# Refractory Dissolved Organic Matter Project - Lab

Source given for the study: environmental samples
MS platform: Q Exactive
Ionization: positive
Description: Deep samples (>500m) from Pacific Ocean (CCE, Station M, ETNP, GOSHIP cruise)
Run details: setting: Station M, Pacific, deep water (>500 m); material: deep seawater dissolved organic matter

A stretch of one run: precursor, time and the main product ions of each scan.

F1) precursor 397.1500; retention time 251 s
m/z (Th): 306.1329 320.1485 324.1442 338.1257 338.1573 348.1432 366.1133 366.1530 380.1664 380.2116
int: 713 648 610 726 786 590 973 999 559 748

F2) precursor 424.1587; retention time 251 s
m/z (Th): 50.9297 58.9401 73.0857 85.9792 94.9418 110.1019 141.8532 392.1318 406.1534 419.0696
int: 375 446 471 509 464 440 480 799 999 464

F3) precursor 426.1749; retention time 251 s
m/z (Th): 58.0325 139.0858 188.8268 216.8877 352.1738 352.2125 362.1577 394.1444 394.1852 408.2002
int: 433 413 414 454 999 499 456 720 858 457

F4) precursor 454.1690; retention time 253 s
m/z (Th): 85.9157 132.9762 250.9879 277.8975 279.2050 353.1229 362.1278 376.1391 421.1607 436.1989
int: 631 599 654 584 586 564 788 970 879 999

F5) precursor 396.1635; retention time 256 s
m/z (Th): 101.1123 171.1189 217.9927 222.2348 248.8563 337.1423 337.1778 344.7130 365.1709 379.1904
int: 452 449 411 433 430 633 523 389 476 999

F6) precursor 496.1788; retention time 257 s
m/z (Th): 84.1208 115.9297 126.1413 153.1053 167.1162 289.8789 452.4022 478.2097
int: 455 512 449 432 487 486 425 999

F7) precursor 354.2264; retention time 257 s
m/z (Th): 180.1010 262.1067 276.1222 290.1020 294.1330 304.1172 322.0913 322.1279 336.1433 354.2269
int: 24 28 29 24 47 28 24 92 43 999

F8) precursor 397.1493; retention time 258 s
m/z (Th): 75.9698 82.9304 181.2300 256.8846 279.9831 354.6685 365.1402 365.1763 366.4320 379.1866
int: 540 514 925 517 577 516 776 873 579 999

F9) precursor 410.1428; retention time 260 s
m/z (Th): 319.1309 333.1466 337.1419 347.1272 351.1588 361.1433 379.1520 379.1905 393.1683 393.2082
int: 378 342 470 383 813 334 999 489 368 535

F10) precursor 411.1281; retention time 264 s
m/z (Th): 93.9692 208.0567 306.1348 320.1130 338.1595 352.1394 352.1753 380.1718 394.1855 411.1235
int: 138 116 181 138 219 263 127 285 114 999

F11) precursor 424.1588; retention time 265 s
m/z (Th): 332.1128 346.1289 364.1398 374.1229 374.1606 378.1550 392.1302 392.1720 406.1487 424.1581
int: 327 651 695 401 298 274 691 399 338 999

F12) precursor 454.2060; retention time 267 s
m/z (Th): 65.9010 90.9140 158.9489 179.8454 215.1836 227.1583 262.1429 351.1358 436.2351
int: 689 642 618 607 677 699 728 731 999

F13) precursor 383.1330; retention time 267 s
m/z (Th): 291.1353 306.1348 310.1289 323.1292 324.1426 334.1287 351.1943 352.1384 352.1713 366.1918
int: 405 527 525 494 858 567 387 999 632 564

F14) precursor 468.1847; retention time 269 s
m/z (Th): 51.9058 70.0090 136.9520 138.9727 180.9183 297.0350 381.4431 399.4853 406.3547 426.2692
int: 999 337 351 380 339 357 366 355 378 360

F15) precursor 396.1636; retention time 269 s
m/z (Th): 52.9325 68.0767 75.0767 75.8959 125.8798 225.9249 246.1775 276.1234 313.0161 352.8900
int: 584 599 630 587 999 583 641 604 598 602

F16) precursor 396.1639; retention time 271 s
m/z (Th): 73.9231 81.9241 99.9637 136.1710 150.8083 152.0299 152.8530 288.0926 334.2774 337.1470
int: 602 643 612 617 619 634 878 652 626 999

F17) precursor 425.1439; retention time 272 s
m/z (Th): 63.8840 66.0872 88.0092 92.9042 96.9022 119.8878 196.2460 209.2174 284.2642 352.1748
int: 422 413 420 436 459 440 444 442 417 999

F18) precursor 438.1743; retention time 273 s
m/z (Th): 347.1244 361.1388 365.1352 365.1725 379.1542 379.1904 389.1335 407.1411 407.1880 421.1582
int: 572 438 428 530 741 468 424 979 999 427

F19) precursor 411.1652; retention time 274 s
m/z (Th): 128.8673 152.0269 320.1103 334.1279 338.1632 352.1395 379.1451 380.1717 394.2231 411.1689
int: 81 78 112 101 82 161 81 170 156 999

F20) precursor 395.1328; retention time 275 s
m/z (Th): 257.0809 303.1336 317.1487 335.1246 335.1626 345.1469 363.1220 363.1552 377.1741 384.0010
int: 248 273 287 392 591 300 751 999 379 357

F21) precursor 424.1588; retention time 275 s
m/z (Th): 319.1226 333.1433 347.1170 347.1591 351.1544 361.1416 365.1719 393.1273 393.1691 407.1338
int: 349 345 489 342 486 519 517 463 999 509

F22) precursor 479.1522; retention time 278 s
m/z (Th): 174.1172 260.2915 261.9833 345.3379 417.1544 435.1620 447.1310 447.1744 461.1429 479.1487
int: 11 10 10 9 11 20 20 43 18 999

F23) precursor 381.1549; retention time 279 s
m/z (Th): 149.8145 231.8661 293.1165 321.1116 321.1443 348.1444 349.1412 349.1781 363.1538 381.1558
int: 66 69 48 74 114 92 237 124 56 999

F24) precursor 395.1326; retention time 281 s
m/z (Th): 217.0874 321.1460 331.1237 335.1218 335.1628 363.1178 363.1564 363.1944 377.1732 383.9999
int: 267 324 316 578 485 451 999 394 335 543

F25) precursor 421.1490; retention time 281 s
m/z (Th): 329.1110 343.1638 347.1214 361.1376 361.1760 389.1316 389.1725 403.1405 403.1852 421.1507
int: 16 14 25 32 15 32 55 14 21 999

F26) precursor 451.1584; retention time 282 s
m/z (Th): 134.0186 359.1240 377.0981 377.1738 391.1887 407.1335 419.1418 419.1852 433.1967 451.1651
int: 11 24 16 15 38 28 22 40 24 999

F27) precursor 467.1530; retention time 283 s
m/z (Th): 51.9060 347.1223 375.1210 389.1360 407.1427 435.1366 435.1793 449.1477 449.1961 467.1483
int: 65 47 53 60 58 68 96 51 49 999

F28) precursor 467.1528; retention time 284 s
m/z (Th): 51.9058 375.1190 375.1587 389.1351 407.1357 417.1706 435.1819 449.1480 449.1939 467.1488
int: 54 56 48 39 70 49 94 44 47 999

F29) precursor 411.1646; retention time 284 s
m/z (Th): 319.1285 333.1484 337.1414 347.1254 347.1625 351.1575 379.1530 379.1895 393.1707 411.1677
int: 132 129 134 95 84 183 316 85 106 999

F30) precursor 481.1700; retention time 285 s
m/z (Th): 389.1339 403.1492 407.1458 421.1607 431.1444 449.1065 449.1448 449.2055 463.1640 481.1743
int: 97 69 54 87 64 50 112 79 79 999
